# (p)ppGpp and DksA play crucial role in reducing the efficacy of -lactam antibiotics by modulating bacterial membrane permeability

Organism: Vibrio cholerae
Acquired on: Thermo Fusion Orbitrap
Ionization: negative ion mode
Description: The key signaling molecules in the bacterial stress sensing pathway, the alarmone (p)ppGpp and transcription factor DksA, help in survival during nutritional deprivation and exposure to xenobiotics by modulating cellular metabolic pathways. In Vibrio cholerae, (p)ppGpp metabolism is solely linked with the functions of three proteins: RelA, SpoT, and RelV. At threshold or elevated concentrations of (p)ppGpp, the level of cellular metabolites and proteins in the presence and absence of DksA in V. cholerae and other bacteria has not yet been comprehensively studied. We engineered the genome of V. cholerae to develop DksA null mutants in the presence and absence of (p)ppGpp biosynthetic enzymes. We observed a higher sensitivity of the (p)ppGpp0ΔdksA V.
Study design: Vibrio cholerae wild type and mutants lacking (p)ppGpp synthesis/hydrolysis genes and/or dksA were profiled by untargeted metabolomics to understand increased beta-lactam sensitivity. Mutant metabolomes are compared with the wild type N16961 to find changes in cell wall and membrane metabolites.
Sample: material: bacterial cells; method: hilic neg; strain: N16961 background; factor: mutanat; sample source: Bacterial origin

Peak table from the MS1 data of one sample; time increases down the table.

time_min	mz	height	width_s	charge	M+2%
2.85	329.0853	2.5e4	9	-	-
2.85	408.6269	2.4e4	28	-	-
2.85	406.6295	2.2e4	18	-	-
2.85	482.5593	2.0e4	28	-	-
2.85	393.1914	1.8e4	9	-	-
2.85	480.5621	1.8e4	28	-	-
2.85	390.6555	1.7e4	21	-	-
2.85	466.5853	1.5e4	21	-	-
2.85	410.6241	1.4e4	18	-	-
2.85	133.0141	1.4e4	21	-	-
2.85	540.5179	1.3e4	14	-	-
2.85	558.4892	1.1e4	18	-	-
2.85	468.5825	1.1e4	14	-	-
2.85	478.5650	9.2e3	14	-	-
2.85	486.5539	9.2e3	16	-	-
2.85	159.0046	9.1e3	9	-	-
2.85	359.7159	8.8e3	12	-	-
2.85	542.5154	7.9e3	14	-	-
2.85	632.4220	7.4e3	11	-	-
2.85	201.0255	7.2e3	14	-	-
2.85	690.3806	5.8e3	11	-	-
2.85	93.0344	5.7e3	12	-	-
2.85	201.8021	5.5e3	16	-	-
2.88	88.0402	5.2e4	9	-	-
2.88	336.1585	5.1e4	7	-	-
2.88	292.0362	4.8e4	7	-	-
2.88	99.0086	4.5e4	9	-	-
2.88	387.2251	4.0e4	9	-	-
2.88	199.0378	3.3e4	11	-	-
2.88	240.0646	1.6e4	9	-	-
2.88	225.0980	1.1e4	20	-	-
2.88	322.1411	9.0e3	7	-	-
2.88	199.1340	8.8e3	99	-	-
2.88	164.0577	6.7e3	20	-	-
2.91	332.1829	5.8e4	7	-	-
2.91	452.1412	5.5e4	7	-	-
2.91	74.0246	5.4e4	11	-	-
2.91	362.0841	3.2e4	7	-	-
2.91	165.0768	3.1e4	21	-	-
2.91	144.0301	2.5e4	14	-	-
2.91	197.0091	2.5e4	9	-	-
2.91	201.1132	1.9e4	11	-	-
2.91	455.2337	1.4e4	7	-	-
2.91	126.0195	1.2e4	14	-	-
2.94	272.1618	5.4e4	9	-	-
2.94	161.0454	5.4e4	12	-	-
2.94	257.1508	5.3e4	7	-	-
2.94	193.0717	5.1e4	9	-	-
2.94	199.0724	4.9e4	7	-	-
2.94	203.9649	3.7e4	7	-	-
2.94	144.0665	3.6e4	9	-	-
2.94	328.1880	3.6e4	7	-	-
2.94	163.0611	3.3e4	11	-	-
2.94	185.9939	2.9e4	7	-	-
2.94	250.9732	2.8e4	12	-	-
2.94	324.1334	2.8e4	9	-	-
2.94	414.2362	2.4e4	7	-	-
2.94	191.0561	2.4e4	20	-	-
2.94	176.0564	2.3e4	7	-	-
2.94	458.2622	2.1e4	7	-	-
2.94	373.2095	2.0e4	7	-	-
2.94	515.2836	1.8e4	7	-	-
2.94	397.2458	1.7e4	7	-	-
2.94	188.0928	1.7e4	9	-	-
2.94	225.0882	1.4e4	7	-	-
2.94	85.0293	1.3e4	23	-	-
2.94	421.1102	1.2e4	12	-	-
2.94	157.0141	9.8e3	9	-	-
2.94	202.1085	8.6e3	11	-	-
2.94	127.0763	8.3e3	90	-	-
2.94	141.0920	7.0e3	172	-	-
2.97	329.1832	5.3e4	7	-	-
2.97	359.1938	5.3e4	7	-	-
2.97	304.1515	5.2e4	7	-	-
2.97	392.1829	5.1e4	9	-	-
2.97	229.1195	4.9e4	7	-	-
2.97	151.0260	4.5e4	21	-	-
2.97	229.0831	4.3e4	7	-	-
2.97	298.1774	4.3e4	9	-	-
2.97	205.0652	4.3e4	5	-	-
2.97	315.1676	4.1e4	11	-	-
2.97	359.1250	3.7e4	9	-	-
2.97	165.0226	3.6e4	7	-	-
2.97	345.1781	3.5e4	14	-	-
2.97	370.2349	3.2e4	7	-	-
2.97	358.9984	3.2e4	7	-	-
2.97	113.0242	3.1e4	34	-	-
2.97	203.1037	2.9e4	9	-	-
2.97	154.9655	2.7e4	7	-	-
2.97	430.2309	2.6e4	7	-	-
2.97	457.2669	2.5e4	9	-	-
2.97	294.1230	2.3e4	9	-	-
2.97	292.1304	2.3e4	14	-	-
2.97	171.0661	2.2e4	14	-	-
2.97	262.0392	2.2e4	9	-	-
2.97	314.1724	2.2e4	7	-	-
2.97	221.0456	2.1e4	9	-	-
2.97	313.0791	1.9e4	7	-	-
2.97	192.0336	1.8e4	7	-	-
2.97	310.1178	1.8e4	9	-	-
2.97	156.0665	1.8e4	11	-	-
2.97	501.2679	1.6e4	7	-	-
2.97	235.0759	1.6e4	7	-	-
2.97	291.0522	1.6e4	7	-	-
2.97	423.2616	1.5e4	7	-	-
2.97	406.1986	1.5e4	7	-	-
2.97	173.0455	1.5e4	7	-	-
2.97	471.2824	1.4e4	7	-	-
2.97	159.0298	1.3e4	11	-	-
2.97	172.0614	1.2e4	20	-	-
2.97	72.9929	1.2e4	23	-	-
2.97	147.0298	1.2e4	11	-	-
2.97	189.0404	1.1e4	14	-	-
2.97	248.0777	1.1e4	7	-	-
2.97	217.1082	1.0e4	11	-	-
2.97	111.0086	8.4e3	43	-	-
2.97	158.0457	8.3e3	9	-	-
2.97	192.0511	8.1e3	7	-	-
2.97	100.0402	7.7e3	9	-	-
2.97	175.0611	7.3e3	23	-	-
2.97	114.0559	6.6e3	48	-	-
2.97	113.0355	6.0e3	16	-	-
3.00	256.0593	5.4e4	7	-	-
3.00	556.2991	5.2e4	7	-	-
3.00	332.1618	4.5e4	9	-	-
3.00	323.0886	4.4e4	7	-	-
3.00	209.0667	4.2e4	20	-	-
3.00	129.0192	3.8e4	16	-	-
3.00	301.1519	3.2e4	7	-	-
3.00	169.0618	3.1e4	7	-	-
3.00	71.0137	2.7e4	30	-	-
3.00	141.9236	2.5e4	122	-	-
3.00	103.0035	2.1e4	27	-	-
3.00	137.8917	1.9e4	46	-	-
3.00	467.2440	1.4e4	46	-	-
3.00	165.0406	1.2e4	37	-	-
3.00	297.2437	1.1e4	138	-	-
3.00	223.0824	8.4e3	27	-	-
3.00	443.2513	6.9e3	9	-	-
3.03	135.8946	5.0e4	43	-	-
3.03	334.6943	4.8e4	9	-	-
3.03	281.2488	4.7e4	204	1	-
3.03	187.0192	4.5e4	23	-	-
3.03	260.7616	3.7e4	7	-	-
3.03	199.1704	3.6e4	172	-	-
3.03	185.0567	3.1e4	20	-	-
3.03	316.7231	3.0e4	9	-	-
3.03	98.9667	2.9e4	16	-	-
3.03	213.9850	2.9e4	9	-	-
3.03	230.1147	2.4e4	7	-	-
3.03	207.0510	2.4e4	14	-	-
3.03	389.2911	1.8e4	204	-	-
3.03	500.2727	1.7e4	11	-	-
3.03	490.1619	1.7e4	9	-	-
3.03	173.0931	1.5e4	9	-	-
3.03	312.1722	1.2e4	23	-	-
3.03	179.0560	1.1e4	12	-	-
3.03	355.0884	1.0e4	11	-	-
3.03	99.9256	9.7e3	138	-	-
3.03	177.0920	9.4e3	167	-	-
3.03	213.1860	8.9e3	103	-	-
3.03	413.1049	8.4e3	12	-	-
3.03	320.7175	8.3e3	14	-	-
3.03	99.0450	8.3e3	28	-	-
3.03	346.9283	7.8e3	137	-	-
3.03	243.0277	7.5e3	7	-	-
3.03	257.0894	7.3e3	18	-	-
3.03	435.2695	6.4e3	34	-	-
3.03	160.9113	5.5e3	50	-	-
3.06	293.1760	5.4e4	174	-	-
3.06	157.1233	4.7e4	204	1	-
3.06	507.2210	4.1e4	7	1	-
3.06	372.2142	3.4e4	11	-	-
3.06	411.1079	2.9e4	12	-	-
3.06	171.1390	2.9e4	202	-	-
3.06	297.1532	2.5e4	167	-	-
3.06	230.1035	2.5e4	7	-	-
3.06	241.2174	2.5e4	149	-	-
3.06	205.1598	2.4e4	117	-	-
3.06	293.0659	2.0e4	21	-	-
3.06	375.1312	1.6e4	23	-	-
3.06	429.2357	1.4e4	9	-	-
3.06	269.2488	1.4e4	158	-	-
3.06	600.7781	1.2e4	25	-	-
3.06	329.1527	1.2e4	39	-	-
3.06	674.7104	1.1e4	25	-	-
3.06	185.0819	9.4e3	51	-	-
3.06	676.7075	8.9e3	23	-	-
3.06	121.9439	8.4e3	12	-	-
3.06	244.7874	8.2e3	21	-	-
3.06	390.1707	8.2e3	7	-	-
3.06	113.0606	6.8e3	128	-	-
3.06	435.1522	6.6e3	11	-	-
3.06	241.1810	5.3e3	46	-	-
3.09	450.9155	5.3e4	43	-	-
3.09	247.1705	3.9e4	163	1	-
3.09	242.9855	2.8e4	115	-	-
3.09	445.1215	2.5e4	12	-	-
3.09	301.1407	1.9e4	9	-	-
3.09	87.0450	1.6e4	78	-	-
3.09	216.0878	1.3e4	9	-	-
3.09	279.2332	1.2e4	149	-	-
3.09	526.8454	1.2e4	25	-	-
3.09	434.9417	1.1e4	34	-	-
3.09	126.0171	9.2e3	32	-	-
3.09	224.0565	9.1e3	9	-	-
3.09	373.1003	8.3e3	19	-	-
3.09	248.9734	8.1e3	131	-	-
3.09	441.9578	8.0e3	39	-	-
3.09	212.0751	7.8e3	43	-	-
3.09	95.0249	6.5e3	163	-	-
3.09	158.9117	6.2e3	57	-	-
3.09	385.0092	5.3e3	35	-	-
3.12	452.9127	5.0e4	43	1	40
3.12	718.9966	2.8e4	39	-	-
3.12	129.0920	2.7e4	170	-	-
3.12	483.1482	1.8e4	9	-	-
3.12	191.1077	1.8e4	142	-	-
3.12	135.0450	1.3e4	183	-	-
3.12	649.0583	9.4e3	35	-	-
3.12	244.9824	9.0e3	110	-	-
3.12	171.0774	8.6e3	57	-	-
3.12	153.0668	7.2e3	14	-	-
3.12	289.0001	7.0e3	7	-	-
3.15	251.0442	1.1e4	11	-	-
3.15	268.2397	9.9e3	14	-	-
3.15	417.3224	5.9e3	74	-	-
3.15	795.9269	5.8e3	11	-	-
3.15	989.0753	5.5e3	18	-	-
3.15	423.0910	5.2e3	16	-	-
3.18	683.0198	5.5e4	39	-	-
3.18	398.9648	2.7e4	44	-	-
3.18	418.9334	1.8e4	41	-	-
3.18	474.8945	1.7e4	43	-	-
3.18	306.0446	9.3e3	39	-	-
3.18	703.0224	7.4e3	19	-	-
3.18	854.8825	7.2e3	9	-	-
3.18	705.0198	7.0e3	37	-	-
3.18	872.8542	5.4e3	23	-	-
3.21	127.0011	5.0e4	18	-	-
3.21	685.0168	4.0e4	39	1	27
3.21	720.9937	2.9e4	39	1	46
3.21	722.9729	2.0e4	35	-	-
3.21	593.1132	2.0e4	37	-	-
3.21	267.0193	1.8e4	18	-	-
3.21	472.8974	1.6e4	37	-	-
3.21	434.9964	1.4e4	35	-	-
3.21	436.9386	1.2e4	27	-	-
3.21	742.9759	1.1e4	35	-	-
3.21	870.8571	1.1e4	28	-	-
3.21	794.9078	7.3e3	34	-	-
3.21	721.9784	7.3e3	34	-	-
3.21	508.9289	6.6e3	28	-	-
3.21	778.9343	6.2e3	32	-	-
3.21	515.8904	6.0e3	23	-	-
3.21	451.9189	5.8e3	41	-	-
3.24	488.8714	3.8e4	44	-	-
3.24	426.9649	1.3e4	35	-	-
3.24	669.0428	9.9e3	35	-	-
3.24	348.9979	9.2e3	37	-	-
3.24	408.9937	8.7e3	37	-	-
3.24	546.8300	7.8e3	43	-	-
3.24	340.0724	7.2e3	12	-	-
3.24	512.9158	6.7e3	34	-	-
3.24	363.0060	5.9e3	34	-	-
3.24	834.8800	5.4e3	27	-	-
3.24	286.1773	5.0e3	12	-	-
3.27	378.9801	5.3e4	44	1	-
3.27	490.8686	4.1e4	44	1	51
3.27	417.9395	9.8e3	30	-	-
3.27	185.1547	9.1e3	163	-	-
3.27	740.9785	8.7e3	35	-	-
3.27	500.8975	7.0e3	34	-	-
3.27	494.8635	7.0e3	21	-	-
3.27	92.0252	6.8e3	83	-	-
3.27	714.6637	6.2e3	21	-	-
3.27	830.8850	5.7e3	23	-	-
3.27	796.9241	5.6e3	21	-	-
3.27	816.9075	5.4e3	19	-	-
3.30	257.8194	3.0e4	43	-	-
3.30	352.0384	1.9e4	39	-	-
3.30	756.9521	1.6e4	39	-	-
3.30	377.9862	9.1e3	41	-	-
3.30	265.9198	8.8e3	14	-	-
3.30	399.0772	8.1e3	41	-	-
3.30	130.9573	7.9e3	51	-	-
3.30	514.9132	5.8e3	27	-	-
3.33	127.0011	5.7e4	19	-	-
3.33	342.0095	3.4e4	41	-	-
3.33	424.9676	2.6e4	39	-	-
3.33	397.0800	1.3e4	39	-	-
3.33	868.8593	1.3e4	32	-	-
3.33	562.8040	1.3e4	44	-	-
3.33	548.8272	1.2e4	34	-	-
3.33	300.1820	1.1e4	9	-	-
3.33	832.8830	1.0e4	16	-	-
3.33	719.9995	9.1e3	35	-	-
3.33	225.1861	9.1e3	174	-	-
3.33	346.9998	9.1e3	39	-	-
3.33	915.1235	8.9e3	32	-	-
3.33	476.8919	8.4e3	32	-	-
3.33	640.7310	8.2e3	43	-	-
3.33	115.9205	7.5e3	35	-	-
3.33	624.7571	7.1e3	28	-	-
3.33	622.7597	6.7e3	25	-	-
3.33	282.0847	6.7e3	32	-	-
3.33	108.0210	6.2e3	27	-	-
3.33	477.9344	6.0e3	37	-	-
3.33	146.0457	5.8e3	23	-	-
3.33	568.7960	5.7e3	19	-	-
3.33	166.8331	5.2e3	37	-	-
3.36	256.0775	3.8e4	7	-	-
3.36	449.0121	2.3e4	37	1	-
3.36	758.9492	2.3e4	39	-	-
3.36	564.8012	2.1e4	37	-	-
3.36	281.0990	1.7e4	7	-	-
3.36	667.0460	1.6e4	37	-	-
3.36	760.9465	1.3e4	28	-	-
3.36	566.7985	1.2e4	28	-	-
3.36	377.1357	1.2e4	19	-	-
3.36	879.1670	1.0e4	35	-	-
3.36	267.1168	1.0e4	18	-	-
3.36	361.0090	8.6e3	41	-	-
3.36	796.9055	8.2e3	34	-	-
3.36	550.8247	8.1e3	27	-	-
3.36	345.0014	7.9e3	37	-	-
3.36	953.0998	7.0e3	32	-	-
3.36	216.0990	5.7e3	12	-	-
3.36	532.9734	5.5e3	25	-	-
3.36	224.1657	5.2e3	19	-	-
3.39	400.9620	2.1e4	43	-	-
3.39	250.1451	1.7e4	206	-	-
3.39	237.0916	1.7e4	39	-	-
3.39	684.0232	1.3e4	37	-	-
3.39	951.1006	1.0e4	34	-	-
3.39	433.0381	7.8e3	34	-	-
3.39	724.9705	7.4e3	32	-	-
3.39	423.0094	7.4e3	34	-	-
3.39	517.8876	5.1e3	25	-	-
3.39	636.1061	4.9e3	18	-	-
3.42	331.1625	9.1e3	32	-	-
3.42	160.8436	6.6e3	44	-	-
3.42	524.9421	5.4e3	21	-	-
3.45	357.2145	5.2e4	9	-	-
3.45	200.0564	2.9e4	18	-	-
3.45	380.9773	1.4e4	44	-	-
3.45	246.0984	1.4e4	19	-	-
3.45	393.1914	1.3e4	7	-	-
3.45	159.0298	8.4e3	23	-	-
3.45	362.0843	7.2e3	30	-	-
3.45	650.0436	5.6e3	23	-	-
3.45	123.9019	5.2e3	39	-	-
3.45	359.1251	5.0e3	12	-	-
3.47	173.0819	3.9e4	12	-	-
3.47	368.0251	1.6e4	41	-	-
3.47	522.9446	9.6e3	35	-	-
3.47	671.0876	9.4e3	30	-	-
3.47	350.0802	6.1e3	34	-	-
3.47	723.9757	5.8e3	28	-	-
3.47	952.1035	5.1e3	16	-	-
3.47	594.1165	5.0e3	28	-	-
3.50	152.9957	4.3e4	9	-	-
3.50	304.0476	2.6e4	41	-	-
3.50	438.9832	2.0e4	41	-	-
3.50	710.0387	6.1e3	34	-	-
3.53	353.0333	1.4e4	34	-	-
3.53	265.9197	1.3e4	9	-	-
3.53	268.2357	1.2e4	25	-	-
3.53	705.0015	1.2e4	35	-	-
3.53	440.9806	1.1e4	35	-	-
3.53	267.0275	9.5e3	34	-	-
3.53	267.1192	8.3e3	23	-	-
3.53	595.1101	7.4e3	32	-	-
3.53	880.1695	6.6e3	7	-	-
3.53	780.9317	6.1e3	30	-	-
3.56	647.0431	4.5e4	37	1	48
3.56	349.0767	4.0e4	39	-	-
3.56	255.8223	3.5e4	41	-	-
3.56	133.0154	2.8e4	11	-	-
3.56	631.0691	2.0e4	39	-	-
3.56	267.1287	1.6e4	14	-	-
3.56	706.9990	8.7e3	35	-	-
3.56	633.0662	8.2e3	34	-	-
3.56	598.1503	7.9e3	35	-	-
3.56	108.0212	6.5e3	32	-	-
3.56	506.9706	6.0e3	28	-	-
3.56	834.0694	5.4e3	9	-	-
3.59	335.0611	3.1e4	35	-	-
3.59	720.9755	2.7e4	37	-	-
3.59	877.1681	2.7e4	37	-	-
3.59	216.0514	1.6e4	23	-	-
3.59	803.2358	1.6e4	11	-	-
3.59	557.1364	1.5e4	37	-	-
3.59	463.0279	1.4e4	37	-	-
3.59	265.9155	1.2e4	11	-	-
3.59	657.0720	1.2e4	34	-	-
3.59	268.2395	1.1e4	11	-	-
3.59	841.1909	1.1e4	34	-	-
3.59	528.0325	9.9e3	16	-	-
3.59	839.2120	6.0e3	34	-	-
